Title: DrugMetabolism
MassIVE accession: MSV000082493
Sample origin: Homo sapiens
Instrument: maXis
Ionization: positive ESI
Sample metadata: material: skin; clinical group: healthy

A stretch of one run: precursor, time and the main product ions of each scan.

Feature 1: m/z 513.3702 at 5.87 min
medium, 5-30%: 175.1313; 117.0876; 243.1749; 174.1528; 387.2719; 234.1804; 369.2684; 429.2790; 159.1373; 233.1783; 487.3260; 291.2158; 272.2039; 513.3646; 289.2338; 511.3769. strong, above 30% of base peak: 173.1523; 115.1080; 81.0277; 214.1537; 185.1340; 231.1962.

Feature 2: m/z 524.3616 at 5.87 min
weak, below 5%: 521.3880; 522.3685; 115.1097; 173.1532; 195.0984; 439.3686; 338.2932; 383.3374; 521.3501; 389.3216; 481.3441; 503.3766; 429.2883; 522.5448; 107.0410; 189.0229; 258.2227; 420.3654; 211.2076; 277.2028. medium, 5-30%: 522.5981. strong, above 30% of base peak: 524.3610.

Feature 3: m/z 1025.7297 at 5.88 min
weak, below 5%: 1023.7167; 1021.7804; 709.4362; 1024.0205; 529.2884; 1020.2842; 1023.6406; 1009.6939; 1022.6323; 173.1514. strong, above 30% of base peak: 1025.7305.

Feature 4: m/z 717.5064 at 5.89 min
medium, 5-30%: 563.3674; 81.0273; 326.2056; 622.4355. strong, above 30% of base peak: 215.1443; 186.1223; 233.1735; 175.1300; 715.4834; 99.0789; 117.0882; 715.5103; 302.2047; 273.1860; 447.2966; 244.1692; 505.3334; 157.1019; 291.2208; 313.1997; 679.4549; 389.2642.

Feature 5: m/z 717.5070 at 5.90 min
medium, 5-30%: 331.2248; 157.1181; 447.2956; 233.1726; 621.4202; 325.1971; 505.3387; 389.2516; 679.4579; 255.1579; 108.0840; 715.4783; 302.7111. strong, above 30% of base peak: 117.0893; 215.1453; 186.1232; 717.5103; 175.1331; 244.1643; 273.1864; 157.1010; 302.2089.

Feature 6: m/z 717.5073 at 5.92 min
medium, 5-30%: 505.3386; 157.1030; 115.0729; 233.1742; 621.4166; 715.5311; 715.5012; 81.0276; 679.4521; 291.2179; 563.3713. strong, above 30% of base peak: 186.1242; 117.0892; 273.1877; 717.5144; 302.2078; 244.1680; 215.1426; 99.0773; 175.1309; 447.2934; 389.2534.

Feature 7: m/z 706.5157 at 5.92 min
medium, 5-30%: 291.2203; 157.1205; 262.1975; 702.9561; 195.1480; 337.1055; 703.4526; 101.0930; 367.2707; 425.3113; 115.0730; 224.1690; 99.0791; 87.0412. strong, above 30% of base peak: 175.1326; 233.1748; 117.0887; 137.1053; 108.0835; 204.1542; 166.1260; 365.1391.

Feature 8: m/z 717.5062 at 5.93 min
medium, 5-30%: 157.1019; 621.4190; 447.2989; 679.4555; 99.0784; 331.2228; 302.2096; 101.0935; 185.1153. strong, above 30% of base peak: 186.1227; 215.1458; 117.0887; 244.1657; 175.1315; 389.2528; 505.3353; 273.1870; 717.5059; 563.3773; 233.1746; 157.1198; 115.0731.

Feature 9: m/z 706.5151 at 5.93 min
medium, 5-30%: 234.1772; 195.1467; 367.2743; 703.4568; 425.3131; 87.0417; 99.0774; 101.0943; 407.2994. strong, above 30% of base peak: 117.0876; 233.1751; 175.1333; 137.1055; 108.0829; 204.1556; 291.2189; 365.1334; 115.0726; 702.9496; 262.1964; 157.1220; 166.1262.

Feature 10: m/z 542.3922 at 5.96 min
medium, 5-30%: 243.1769; 175.1320; 174.1575; 233.1745; 101.0921; 429.2831; 369.2559; 371.2490; 272.7020; 272.1944; 503.3535; 311.2229; 487.2976; 539.2908; 291.2186. strong, above 30% of base peak: 173.1523; 185.1345; 115.1091; 81.0274; 231.1969; 214.1546; 117.0865.

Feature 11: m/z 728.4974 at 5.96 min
weak, below 5%: 117.0868; 186.1234; 337.1056; 175.1304; 233.1760; 724.9637; 726.5164; 447.2963; 726.0067; 99.0770; 215.1519; 273.1851; 725.5062; 195.1468; 726.4728; 157.0977; 505.3450; 724.5481; 108.0840; 166.1278; 726.9796. strong, above 30% of base peak: 728.4960.

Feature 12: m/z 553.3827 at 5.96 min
weak, below 5%: 472.3692; 298.3444; 173.1507; 214.1516; 551.4131; 115.1084; 272.7038; 171.1015; 295.2286; 81.0274. medium, 5-30%: 550.6312; 551.6328; 471.3684. strong, above 30% of base peak: 553.3831.

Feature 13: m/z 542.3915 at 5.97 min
medium, 5-30%: 243.1777; 233.1753; 174.1554; 487.3253; 175.1308; 101.0934; 369.2580; 289.2376; 539.5416; 429.2816; 99.0759; 311.2201; 272.1979; 347.2802; 232.2000. strong, above 30% of base peak: 173.1528; 115.1083; 185.1340; 214.1569; 81.0272; 117.0882; 231.1966.

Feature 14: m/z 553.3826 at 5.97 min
weak, below 5%: 472.3692; 185.1326; 214.1561; 551.4023; 551.5268; 277.2119; 117.0888; 81.0251; 272.1983; 231.1869; 550.8932. medium, 5-30%: 550.6306; 471.3654; 551.6328. strong, above 30% of base peak: 553.3812.

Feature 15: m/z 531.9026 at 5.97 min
weak, below 5%: 281.3016; 529.2910; 157.1214; 239.1520. medium, 5-30%: 233.1749; 449.3838; 101.0929; 234.1756; 174.1584; 291.2113; 118.0935; 99.0769; 176.1369; 116.1120; 407.3020; 115.0688; 231.1962; 119.0950. strong, above 30% of base peak: 117.0891; 175.1324; 115.1093; 173.1531.

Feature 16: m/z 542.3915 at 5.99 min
medium, 5-30%: 117.0887; 174.1547; 485.3440; 233.1732; 429.2830; 243.1749; 445.3132; 175.1305; 101.0935; 289.2363; 369.2634; 427.2974; 371.2386; 291.2197; 387.2677; 487.3261. strong, above 30% of base peak: 173.1525; 115.1091; 81.0269; 185.1342; 214.1551; 231.1947.

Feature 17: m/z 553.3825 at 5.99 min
weak, below 5%: 472.3663; 173.1518; 214.1583; 81.0270; 243.1759; 551.4266; 272.2060; 298.3473; 389.2458; 231.1955. medium, 5-30%: 550.6296; 471.3690; 551.6295. strong, above 30% of base peak: 553.3831.

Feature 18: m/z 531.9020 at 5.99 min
weak, below 5%: 101.0903; 118.0913; 239.1555; 234.1810; 309.2325; 349.2690; 133.0844. medium, 5-30%: 233.1742; 176.1354; 99.0779; 449.3805; 115.0728; 291.2145; 174.1556; 450.3875. strong, above 30% of base peak: 117.0881; 115.1084; 173.1525; 175.1324.

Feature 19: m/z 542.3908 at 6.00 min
medium, 5-30%: 231.1950; 117.0888; 243.1758; 429.2823; 175.1303; 272.1949; 371.2496; 101.0942; 311.2202; 233.1755; 539.5388; 387.2681; 313.2001; 289.2345; 347.2753; 174.1543; 427.3029. strong, above 30% of base peak: 173.1529; 115.1087; 185.1337; 214.1543; 81.0269.

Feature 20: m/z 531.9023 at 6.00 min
weak, below 5%: 349.2592; 204.1533; 282.2774; 425.3077; 101.0919; 234.1754. medium, 5-30%: 233.1743; 115.0728; 108.0827; 449.3869; 99.0787; 176.1361; 116.1143; 450.3901; 174.1411; 291.2166; 137.1039; 118.0926. strong, above 30% of base peak: 117.0879; 175.1322; 115.1089; 173.1538.

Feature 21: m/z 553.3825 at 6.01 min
weak, below 5%: 472.3689; 115.1092; 551.3876; 185.1329; 173.1498; 369.2570; 272.2010; 214.1609. medium, 5-30%: 550.6298; 471.3651; 551.6340. strong, above 30% of base peak: 553.3826.

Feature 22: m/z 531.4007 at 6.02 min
weak, below 5%: 133.0862; 176.1356; 349.2560; 87.0388; 239.1515; 174.1472; 89.0557. medium, 5-30%: 449.3884; 99.0776; 115.0733; 101.0930; 108.0820; 291.2176; 118.0909; 137.1035; 173.1194; 116.1124. strong, above 30% of base peak: 117.0879; 175.1323; 115.1093; 173.1524; 233.1740.

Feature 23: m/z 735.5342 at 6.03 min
medium, 5-30%: 166.1275; 204.1521; 262.1973; 145.1227; 195.1471; 87.0400; 349.2625; 157.1204; 115.0728; 732.5359; 101.0955; 425.3182; 467.3047; 186.1209. strong, above 30% of base peak: 733.5433; 233.1758; 117.0883; 175.1319; 108.0836; 137.1066; 99.0770; 291.2195.

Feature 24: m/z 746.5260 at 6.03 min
medium, 5-30%: 679.4595; 746.5323; 505.3352; 680.4767; 115.0729; 389.2505; 563.3820; 157.1004; 233.1742; 206.1370; 157.1199; 99.0745. strong, above 30% of base peak: 744.8408; 743.5633; 186.1259; 215.1455; 447.2898; 273.1899; 175.1302; 117.0895; 244.1648; 744.5542.

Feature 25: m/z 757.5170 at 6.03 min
weak, below 5%: 755.0353; 166.1279; 175.1311; 755.5516; 337.1101; 262.1968; 233.1772; 753.9915; 612.4117; 505.3291; 621.4077; 221.1413; 457.3162; 703.3110; 360.7606; 679.4755; 285.8398; 754.4697; 173.1193; 312.2163; 706.9588. strong, above 30% of base peak: 757.5141.

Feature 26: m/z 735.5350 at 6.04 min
medium, 5-30%: 157.1197; 115.0737; 101.0925; 349.2617; 99.0773; 87.0407; 195.1482; 309.2353; 367.2740; 425.3065; 234.1757; 251.1856. strong, above 30% of base peak: 233.1749; 117.0881; 175.1326; 108.0828; 137.1049; 204.1534; 291.2175; 166.1262; 262.1953; 733.5381.

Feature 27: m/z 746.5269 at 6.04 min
medium, 5-30%: 302.7107; 302.2089; 621.4202; 185.1156; 115.0729; 360.2523. strong, above 30% of base peak: 744.8439; 186.1229; 273.1888; 215.1461; 233.1751; 679.4615; 447.2983; 389.2593; 331.2299; 175.1307; 563.3751; 244.1707; 505.3336; 157.1045; 81.0265; 117.0882.

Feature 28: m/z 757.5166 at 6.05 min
weak, below 5%: 755.5421; 175.1346; 755.0320; 108.0846; 331.2303; 233.1761; 291.2174; 186.1249; 754.5407; 117.0901; 337.1039; 215.1408; 87.0414; 115.0751; 101.0983; 457.3040; 447.2878; 621.4484; 754.0543; 755.4564; 157.1215. strong, above 30% of base peak: 757.5148.

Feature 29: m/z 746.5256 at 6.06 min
medium, 5-30%: 101.0933; 621.4206; 679.4668; 737.4996. strong, above 30% of base peak: 186.1237; 215.1441; 244.1654; 117.0882; 273.1879; 744.8376; 175.1322; 157.1022; 302.2078; 389.2556; 233.1735; 505.3371; 563.3770; 99.0776; 185.1167; 157.1220; 447.2905; 214.1369.

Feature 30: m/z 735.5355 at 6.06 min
medium, 5-30%: 291.7188; 166.1284; 101.0933; 99.0759; 425.3120; 87.0398; 733.5369; 349.2629; 367.2722; 195.1493; 541.4034; 234.1784. strong, above 30% of base peak: 175.1309; 233.1747; 108.0829; 117.0892; 204.1543; 291.2178; 115.0731; 157.1221; 137.1038; 262.1964.

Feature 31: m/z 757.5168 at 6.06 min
weak, below 5%: 755.5355; 115.0720; 273.1815; 331.2062; 621.4172; 175.1279; 337.1066; 563.3762; 747.0182; 244.1698; 754.5353; 302.2244; 234.1780; 447.2916; 117.0906; 349.2674; 364.0818; 99.0787; 163.1148; 430.2947. medium, 5-30%: 755.0438. strong, above 30% of base peak: 757.5172.

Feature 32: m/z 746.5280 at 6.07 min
medium, 5-30%: 563.3752; 185.1159; 99.0776; 621.4188; 157.1220; 157.1017; 115.0729; 81.0267. strong, above 30% of base peak: 215.1449; 244.1655; 186.1218; 302.2090; 273.1881; 175.1317; 117.0894; 233.1746; 447.2944; 744.8454; 505.3351; 679.4583; 389.2542; 331.2285.

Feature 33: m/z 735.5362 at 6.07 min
medium, 5-30%: 157.1204; 101.0931; 367.2732; 87.0400; 349.2634; 195.1452; 320.2363; 425.3098; 291.7184; 176.1333; 483.3513. strong, above 30% of base peak: 175.1329; 117.0884; 233.1748; 137.1041; 204.1547; 108.0826; 166.1256; 262.1964; 291.2179; 115.0734; 99.0767.

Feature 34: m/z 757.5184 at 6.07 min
weak, below 5%: 755.5408; 755.0407; 175.1304; 215.1439; 621.4285; 447.2946; 117.0880; 273.1761; 81.0278; 755.5952; 186.1227; 157.1211; 244.1673; 679.4567; 337.0998; 313.2000; 389.2616; 302.7163; 753.5319; 755.4628; 407.3041. strong, above 30% of base peak: 757.5162.

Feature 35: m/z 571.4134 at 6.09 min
medium, 5-30%: 175.1312; 569.4463; 101.0949; 233.1758; 272.1991; 133.0870; 139.1464; 337.1051; 365.1364; 116.1130; 429.2858; 387.2715; 485.3534. strong, above 30% of base peak: 115.1093; 214.1554; 185.1350; 173.1505; 243.1774; 81.0269; 231.1954; 117.0883; 493.4081.

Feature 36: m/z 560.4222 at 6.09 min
medium, 5-30%: 176.1385; 99.0786; 116.1070; 145.1192; 234.1794; 101.0955; 558.3942; 291.2189; 115.0692; 231.1935; 203.1630; 118.0940; 232.1867; 174.1387; 340.9651. strong, above 30% of base peak: 557.4359; 117.0874; 175.1323; 558.4436; 115.1087; 173.1544; 233.1742.

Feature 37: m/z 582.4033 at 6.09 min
weak, below 5%: 115.1077; 558.0114; 173.1491; 579.9186; 580.4406; 243.1781; 278.1823; 204.1532; 337.1050; 485.3432; 579.6693; 539.2581; 580.9000; 317.1864; 446.3370; 404.7273; 371.1521; 579.3885; 409.3517; 163.1099; 235.9013. strong, above 30% of base peak: 582.4025.

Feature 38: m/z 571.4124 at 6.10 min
medium, 5-30%: 175.1329; 371.2442; 289.2386; 101.0936; 174.1530; 233.1769; 543.3891; 272.1949; 429.2816; 234.1794; 445.3095; 561.3991; 337.1011; 493.4052. strong, above 30% of base peak: 173.1525; 115.1092; 185.1348; 81.0274; 214.1564; 117.0885; 231.1980; 243.1754.

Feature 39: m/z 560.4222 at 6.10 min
weak, below 5%: 87.0397; 234.1803; 145.1206. medium, 5-30%: 233.1740; 557.4351; 291.2194; 118.0911; 349.2597; 101.0940; 115.0732; 231.1935; 558.4438; 174.1543; 407.3015; 560.4227; 176.1376; 116.1133; 203.1609. strong, above 30% of base peak: 117.0884; 115.1096; 175.1328; 173.1516.

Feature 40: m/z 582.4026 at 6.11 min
weak, below 5%: 579.9285; 243.1701; 173.1563; 337.1040; 580.4163; 313.1971; 558.0149; 579.4496; 575.4818; 554.1206; 214.1555; 271.1822; 231.1979; 455.9868. strong, above 30% of base peak: 582.4034.

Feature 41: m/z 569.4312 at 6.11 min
medium, 5-30%: 243.1754; 231.1944; 175.1315; 289.2362; 101.0918; 371.2401; 233.1740; 369.2618; 311.2201; 487.3252; 387.2802; 174.1517; 569.4393; 427.3065; 272.1990; 493.4173. strong, above 30% of base peak: 173.1533; 115.1092; 185.1339; 81.0274; 117.0890; 214.1551.

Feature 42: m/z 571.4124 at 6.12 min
medium, 5-30%: 175.1325; 243.1776; 233.1763; 429.2788; 174.1574; 311.2211; 272.1981; 101.0929; 347.2762; 387.2711; 289.2395; 487.3317; 369.2603; 485.3466; 569.4364. strong, above 30% of base peak: 173.1528; 214.1543; 115.1095; 117.0884; 185.1344; 81.0267; 231.1950.

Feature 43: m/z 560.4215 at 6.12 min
weak, below 5%: 557.4379; 108.0835; 204.1500; 231.1927. medium, 5-30%: 233.1745; 115.0738; 101.0927; 176.1352; 118.0927; 234.1780; 349.2593; 291.2170; 99.0778; 116.1132; 174.1423. strong, above 30% of base peak: 117.0884; 115.1096; 175.1320; 173.1516.

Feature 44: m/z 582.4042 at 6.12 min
weak, below 5%: 214.1564; 115.1089; 185.1368; 173.1520; 579.9173; 580.4230; 558.0172; 231.1968; 81.0246. strong, above 30% of base peak: 582.4025.

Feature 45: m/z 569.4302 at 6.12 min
medium, 5-30%: 243.1802; 233.1751; 289.2356; 174.1582; 116.1121; 369.2637; 429.2805; 272.1945; 569.4363; 301.2151; 101.0935; 543.3806; 371.2465; 291.2215; 387.2700. strong, above 30% of base peak: 173.1518; 214.1546; 115.1095; 81.0271; 185.1331; 117.0886; 231.1954.

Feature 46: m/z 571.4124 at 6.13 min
medium, 5-30%: 243.1769; 175.1311; 272.1983; 233.1745; 569.4412; 101.0932; 174.1546; 487.3231; 429.2829; 289.2375; 387.2725; 371.2408; 311.2212; 232.1996; 485.3401. strong, above 30% of base peak: 173.1527; 214.1549; 115.1088; 185.1335; 81.0271; 117.0880; 231.1943.

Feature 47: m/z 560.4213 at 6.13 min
weak, below 5%: 118.0917; 108.0823. medium, 5-30%: 233.1744; 291.2170; 115.0721; 99.0773; 101.0927; 176.1321; 234.1769; 174.1435; 349.2578. strong, above 30% of base peak: 117.0883; 175.1323; 115.1086; 173.1535.

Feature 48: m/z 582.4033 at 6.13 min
weak, below 5%: 173.1525; 214.1544; 115.1081; 185.1338; 579.9271; 301.2194; 233.1723; 243.1729. strong, above 30% of base peak: 582.4025.

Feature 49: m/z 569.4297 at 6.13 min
medium, 5-30%: 175.1330; 233.1734; 272.1967; 289.2398; 174.1552; 371.2464; 429.2822; 445.3142; 101.0922; 487.3318; 427.3076; 485.3470; 387.2688; 543.3871. strong, above 30% of base peak: 173.1530; 115.1081; 214.1558; 185.1339; 117.0888; 81.0262; 243.1768; 231.1977.

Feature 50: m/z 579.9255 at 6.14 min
medium, 5-30%: 185.1296; 231.1974; 577.4128; 101.0901; 116.1118; 301.2184; 168.1098; 117.0870; 277.2155; 546.5665; 576.6938; 81.0276; 563.4014; 571.4082; 472.2189. strong, above 30% of base peak: 173.1534; 214.1563; 115.1089; 579.9255; 243.1770; 260.2392; 272.1966.

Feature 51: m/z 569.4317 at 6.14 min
weak, below 5%: 543.3864; 487.3246. medium, 5-30%: 231.1945; 243.1757; 175.1322; 233.1747; 371.2428; 289.2359; 429.2821; 272.1979; 569.4378; 101.0926; 174.1564; 272.6997; 485.3456; 427.3041. strong, above 30% of base peak: 173.1531; 214.1552; 185.1344; 115.1090; 81.0269; 117.0888.

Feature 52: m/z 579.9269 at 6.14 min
medium, 5-30%: 243.1789; 117.0907; 272.2009; 265.2528; 135.1092; 185.1347; 330.2434; 334.2112; 277.2180; 101.0949; 311.2223; 260.2437; 560.2773. strong, above 30% of base peak: 173.1523; 115.1094; 214.1579; 560.5069; 231.1964; 579.9264.

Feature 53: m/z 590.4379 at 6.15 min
medium, 5-30%: 234.1760; 310.3096; 115.0705; 118.0920; 173.1134; 176.1395; 235.1726; 116.1163; 488.7983; 586.0344; 97.1067; 88.0461; 233.1825; 415.3115. strong, above 30% of base peak: 115.1083; 117.0867; 173.1566; 175.1360; 327.3391; 588.3768; 588.8770; 515.3922.

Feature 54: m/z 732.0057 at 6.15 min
medium, 5-30%: 621.4137; 195.8007; 159.1374; 273.2022; 204.1538; 259.8448. strong, above 30% of base peak: 233.1737; 175.1317; 117.0890; 137.1043; 87.0383; 115.0743; 244.1646; 200.1189; 215.1499; 101.0932; 186.1209; 166.1298; 287.1816; 447.2939; 229.1397; 99.0766.

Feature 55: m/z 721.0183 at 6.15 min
medium, 5-30%: 166.1244; 137.1044; 309.2298; 349.2570; 291.2189; 87.0395; 718.5084; 267.1856; 133.0851; 719.3278; 159.1420; 262.2013; 101.0911; 717.5419; 173.1142; 411.3616. strong, above 30% of base peak: 175.1320; 117.0891; 233.1750; 115.0718; 108.0824; 99.0761.

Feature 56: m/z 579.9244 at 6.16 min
medium, 5-30%: 99.0784; 231.1971; 243.1766; 289.2426; 576.4424; 534.3753; 574.7184; 300.2875; 337.1062. strong, above 30% of base peak: 115.1081; 214.1546; 173.1530; 301.2216; 117.0897; 81.0273; 542.4947; 135.1145; 560.5079; 265.2584; 578.4160; 579.9240; 147.1138.

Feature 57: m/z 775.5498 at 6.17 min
medium, 5-30%: 447.2969; 311.2080; 87.0405; 331.2231; 81.0262; 302.7102; 206.1389. strong, above 30% of base peak: 175.1311; 273.1863; 186.1240; 244.1661; 117.0901; 215.1471; 233.1774; 389.2625; 360.2516; 563.3740; 621.4141; 302.2075; 115.0738; 157.1222; 505.3367.

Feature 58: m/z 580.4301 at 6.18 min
strong, above 30% of base peak: 115.1118; 214.1558; 173.1508; 578.6570; 101.0926; 234.1863; 577.4651; 233.1701; 337.1050; 243.1723; 155.1029; 137.1329; 396.3729; 563.4657; 578.5359; 118.0938; 185.1329; 265.2748; 283.1570; 429.2589; 464.3733; 483.3867.

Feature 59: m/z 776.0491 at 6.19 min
medium, 5-30%: 115.0736; 233.1747; 503.3243; 214.1361; 680.4518; 772.0078; 206.1383. strong, above 30% of base peak: 215.1464; 186.1230; 244.1656; 273.1870; 505.3366; 117.0885; 621.4195; 175.1329; 302.2077; 563.3755; 447.2932; 389.2516; 157.1026; 679.4601; 737.5042.

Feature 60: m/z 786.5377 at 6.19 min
weak, below 5%: 783.5300; 783.5999; 784.2126; 365.1335; 117.0899; 447.3073; 691.4901; 563.3756; 784.0651; 737.5015; 782.5660; 273.1956; 175.1402; 331.2277; 445.2348; 564.3979; 337.2263; 159.1341; 337.1066. medium, 5-30%: 784.5458; 783.8795. strong, above 30% of base peak: 786.5380.
